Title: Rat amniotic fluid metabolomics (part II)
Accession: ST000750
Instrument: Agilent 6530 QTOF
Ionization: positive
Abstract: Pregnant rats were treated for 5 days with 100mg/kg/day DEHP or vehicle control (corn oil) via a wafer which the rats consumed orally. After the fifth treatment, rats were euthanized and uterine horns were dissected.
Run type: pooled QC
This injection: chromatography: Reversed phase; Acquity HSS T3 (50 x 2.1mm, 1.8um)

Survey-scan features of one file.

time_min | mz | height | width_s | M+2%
0.49 | 128.019 | 1.2e4 | 3 | -
0.49 | 110.009 | 9.4e5 | 3 | 14
0.49 | 151.035 | 4.5e5 | 3 | 14
0.50 | 223.989 | 6.7e4 | 3 | -
0.50 | 225.988 | 2.1e4 | 3 | -
0.50 | 224.990 | 2.0e4 | 3 | -
0.51 | 147.113 | 6.0e5 | 3 | -
0.51 | 146.165 | 1.9e5 | 6 | -
0.51 | 130.086 | 1.2e5 | 3 | -
0.51 | 203.223 | 5.9e4 | 3 | -
0.51 | 133.097 | 4.0e4 | 3 | -
0.51 | 116.071 | 1.6e4 | 3 | -
0.51 | 84.081 | 1.4e4 | 3 | -
0.52 | 215.087 | 1.8e4 | 2 | -
0.52 | 64.016 | 1.1e4 | 3 | -
0.53 | 272.944 | 2.3e4 | 4 | -
0.53 | 509.019 | 1.3e4 | 3 | -
0.53 | 373.044 | 1.3e4 | 3 | -
0.53 | 204.956 | 1.2e4 | 2 | -
0.54 | 327.052 | 1.1e5 | 3 | -
0.54 | 169.094 | 8.5e4 | 3 | -
0.54 | 531.014 | 3.9e4 | 2 | -
0.54 | 463.026 | 3.3e4 | 3 | -
0.54 | 259.064 | 3.2e4 | 3 | -
0.54 | 702.863 | 2.7e4 | 2 | -
0.54 | 395.039 | 2.6e4 | 3 | -
0.54 | 599.001 | 2.2e4 | 2 | -
0.54 | 666.988 | 1.8e4 | 2 | -
0.54 | 408.919 | 1.6e4 | 2 | -
0.54 | 226.951 | 4.3e5 | 3 | 1
0.54 | 90.976 | 1.8e5 | 3 | -
0.54 | 158.963 | 1.3e5 | 3 | -
0.54 | 430.914 | 8.1e4 | 3 | -
0.54 | 362.927 | 6.9e4 | 3 | -
0.54 | 498.902 | 4.3e4 | 2 | -
0.54 | 566.889 | 3.4e4 | 2 | -
0.54 | 242.925 | 3.2e4 | 2 | -
0.54 | 294.939 | 2.5e4 | 3 | -
0.54 | 634.876 | 2.4e4 | 2 | -
0.55 | 191.076 | 1.2e5 | 4 | -
0.55 | 352.898 | 2.1e4 | 2 | -
0.55 | 317.023 | 1.3e4 | 2 | -
0.56 | 216.923 | 1.0e5 | 2 | -
0.56 | 427.152 | 5.5e4 | 2 | -
0.56 | 218.920 | 3.2e4 | 3 | -
0.56 | 82.945 | 2.6e4 | 3 | -
0.56 | 359.163 | 2.2e4 | 3 | -
0.56 | 495.138 | 1.4e4 | 4 | -
0.59 | 197.100 | 2.6e4 | 2 | -
0.62 | 221.164 | 1.6e5 | 2 | -
0.62 | 147.057 | 9.9e4 | 2 | -
0.62 | 162.091 | 9.7e4 | 2 | -
0.62 | 383.096 | 7.4e4 | 2 | 3
0.62 | 292.177 | 5.7e4 | 2 | -
0.62 | 120.046 | 5.3e4 | 2 | -
0.62 | 104.088 | 5.0e4 | 2 | -
0.62 | 130.030 | 3.3e4 | 3 | -
0.62 | 260.990 | 3.2e4 | 3 | -
0.62 | 83.004 | 3.0e4 | 3 | -
0.62 | 205.043 | 2.1e4 | 2 | -
0.62 | 74.043 | 1.5e4 | 3 | -
0.62 | 198.840 | 1.5e4 | 2 | -
0.62 | 256.799 | 1.1e4 | 2 | -
0.63 | 61.023 | 5.4e5 | 3 | -
0.63 | 193.133 | 8.1e4 | 2 | -
0.63 | 121.051 | 6.2e4 | 3 | -
0.63 | 306.192 | 2.6e4 | 2 | -
0.63 | 318.948 | 1.6e4 | 3 | -
0.63 | 279.169 | 1.5e4 | 2 | -
0.63 | 235.143 | 1.1e4 | 2 | -
0.64 | 249.133 | 1.2e5 | 2 | -
0.64 | 257.125 | 8.4e4 | 3 | -
0.64 | 320.207 | 4.7e4 | 3 | -
0.64 | 136.027 | 3.0e4 | 3 | -
0.64 | 132.056 | 5.6e5 | 2 | 1
0.64 | 154.037 | 9.3e4 | 2 | -
0.64 | 170.012 | 2.2e4 | 2 | -
0.64 | 90.036 | 1.9e4 | 3 | -
0.65 | 138.033 | 1.7e5 | 2 | -
0.65 | 365.087 | 1.3e4 | 2 | -
0.69 | 132.979 | 1.9e4 | 3 | -
0.71 | 258.975 | 1.5e4 | 3 | -
0.72 | 215.012 | 2.6e5 | 3 | -
0.72 | 236.992 | 7.6e4 | 3 | -
0.72 | 175.115 | 4.6e4 | 11 | -
0.72 | 147.073 | 2.5e4 | 9 | -
0.72 | 451.002 | 2.0e4 | 3 | 5
0.72 | 429.020 | 1.7e4 | 3 | -
0.75 | 147.109 | 2.8e4 | 21 | -
0.79 | 135.005 | 3.5e4 | 5 | -
0.79 | 194.023 | 1.5e4 | 9 | -
0.81 | 150.167 | 4.8e4 | 4 | -
0.84 | 130.050 | 2.8e5 | 3 | -
0.84 | 84.044 | 2.4e4 | 4 | -
0.84 | 259.092 | 1.6e4 | 3 | -
0.84 | 174.017 | 1.4e4 | 3 | -
0.85 | 140.067 | 2.1e4 | 7 | -
0.86 | 118.085 | 1.7e6 | 5 | 1
0.86 | 72.080 | 1.2e6 | 5 | -
0.86 | 55.054 | 2.9e4 | 6 | -
0.89 | 130.083 | 5.9e4 | 5 | -
0.90 | 204.120 | 4.6e4 | 3 | -
0.90 | 148.096 | 2.7e4 | 6 | -
0.92 | 455.187 | 5.6e4 | 3 | 4
0.92 | 112.049 | 4.4e4 | 4 | -
0.92 | 477.169 | 2.0e4 | 3 | -
0.92 | 228.096 | 1.6e4 | 4 | -
0.92 | 453.171 | 1.5e4 | 3 | -
0.93 | 192.157 | 8.1e4 | 4 | -
0.93 | 407.189 | 2.1e4 | 3 | -
0.93 | 385.206 | 1.2e4 | 3 | -
0.94 | 158.115 | 2.7e5 | 4 | -
0.94 | 180.097 | 2.8e4 | 4 | -
0.94 | 250.078 | 2.1e4 | 7 | 4
0.94 | 173.040 | 1.3e4 | 5 | -
0.94 | 337.208 | 1.3e4 | 3 | -
0.95 | 135.018 | 1.8e4 | 5 | -
0.96 | 150.057 | 2.1e6 | 6 | 5
0.96 | 133.030 | 3.4e5 | 6 | -
0.96 | 104.051 | 1.9e5 | 5 | 4
0.96 | 204.061 | 5.5e4 | 8 | -
0.96 | 56.049 | 1.8e4 | 6 | -
0.96 | 102.053 | 1.3e4 | 6 | -
0.97 | 166.057 | 2.0e4 | 7 | -
0.98 | 174.993 | 1.4e4 | 14 | -
0.98 | 123.043 | 1.2e4 | 6 | -
0.99 | 154.046 | 2.4e4 | 4 | -
0.99 | 137.074 | 1.2e4 | 8 | -
0.99 | 280.137 | 1.5e4 | 5 | -
1.01 | 215.015 | 1.0e5 | 4 | -
1.01 | 254.149 | 1.5e4 | 6 | -
1.01 | 318.119 | 1.2e4 | 8 | -
1.06 | 137.047 | 2.7e4 | 4 | -
1.07 | 123.055 | 2.6e5 | 5 | -
1.07 | 159.026 | 1.7e4 | 5 | -
1.12 | 172.039 | 3.1e4 | 15 | -
1.13 | 166.065 | 2.0e4 | 10 | -
1.17 | 130.050 | 1.1e5 | 5 | -
1.17 | 152.032 | 2.4e4 | 4 | -
1.18 | 255.134 | 1.5e4 | 8 | -
1.19 | 129.051 | 1.3e5 | 15 | -
1.23 | 154.046 | 2.6e4 | 5 | -
1.26 | 218.136 | 1.2e4 | 6 | -
1.27 | 228.082 | 1.5e4 | 4 | -
1.29 | 182.079 | 2.9e6 | 6 | 1
1.29 | 165.052 | 4.9e5 | 6 | 1
1.29 | 136.073 | 2.3e5 | 6 | -
1.29 | 204.061 | 7.6e4 | 6 | -
1.29 | 123.043 | 2.4e4 | 7 | -
1.29 | 147.042 | 1.7e4 | 5 | -
1.31 | 126.064 | 2.7e4 | 7 | -
1.32 | 264.094 | 1.3e4 | 5 | -
1.40 | 402.127 | 1.8e4 | 7 | 14
1.41 | 69.070 | 1.2e4 | 11 | -
1.47 | 132.102 | 6.4e6 | 13 | -
1.47 | 86.097 | 2.9e6 | 14 | -
1.47 | 154.084 | 6.0e4 | 13 | 4
1.47 | 432.238 | 3.3e4 | 10 | -
1.52 | 134.107 | 4.3e4 | 11 | -
1.60 | 218.138 | 1.1e4 | 5 | -
1.65 | 131.075 | 1.0e5 | 5 | -
1.66 | 105.528 | 1.3e4 | 5 | -
1.74 | 169.050 | 1.3e4 | 7 | -
1.75 | 268.105 | 7.3e4 | 7 | -
1.76 | 154.050 | 3.7e4 | 9 | -
1.78 | 153.066 | 8.2e4 | 11 | -
1.79 | 175.048 | 8.1e4 | 12 | -
1.80 | 137.046 | 2.4e4 | 6 | -
1.80 | 168.063 | 1.9e4 | 4 | -
1.81 | 291.070 | 1.4e4 | 5 | -
1.84 | 162.058 | 1.1e6 | 6 | 5
1.86 | 294.155 | 1.8e4 | 13 | -
1.98 | 279.101 | 1.6e4 | 8 | 8
2.08 | 297.102 | 1.3e4 | 4 | 7
2.09 | 147.053 | 5.4e4 | 9 | -
2.09 | 247.129 | 3.6e4 | 8 | -
2.16 | 209.092 | 2.6e5 | 8 | 3
2.16 | 192.066 | 6.6e4 | 9 | -
2.21 | 141.959 | 1.7e4 | 45 | -
2.23 | 173.078 | 2.5e4 | 10 | -
2.24 | 367.151 | 3.5e4 | 8 | 4
2.34 | 125.986 | 6.6e4 | 43 | -
2.34 | 279.102 | 1.8e4 | 3 | -
2.45 | 247.093 | 1.8e4 | 4 | -
2.45 | 103.022 | 1.7e4 | 8 | -
2.46 | 149.025 | 7.0e4 | 8 | 2
2.46 | 210.014 | 1.2e4 | 8 | -
2.47 | 166.052 | 7.6e6 | 8 | 1
2.47 | 120.048 | 1.7e6 | 8 | -
2.47 | 188.033 | 1.2e5 | 8 | -
2.47 | 131.015 | 5.0e4 | 8 | -
2.47 | 534.165 | 4.7e4 | 6 | 6
2.47 | 556.148 | 1.3e4 | 6 | 9
2.48 | 250.003 | 1.3e4 | 9 | -
2.48 | 369.079 | 1.2e4 | 8 | -
2.62 | 221.119 | 1.9e4 | 3 | -
2.65 | 132.102 | 1.7e4 | 37 | -
2.70 | 141.959 | 1.8e4 | 151 | -
2.77 | 232.154 | 8.1e4 | 7 | 2
2.79 | 311.124 | 2.0e4 | 4 | -
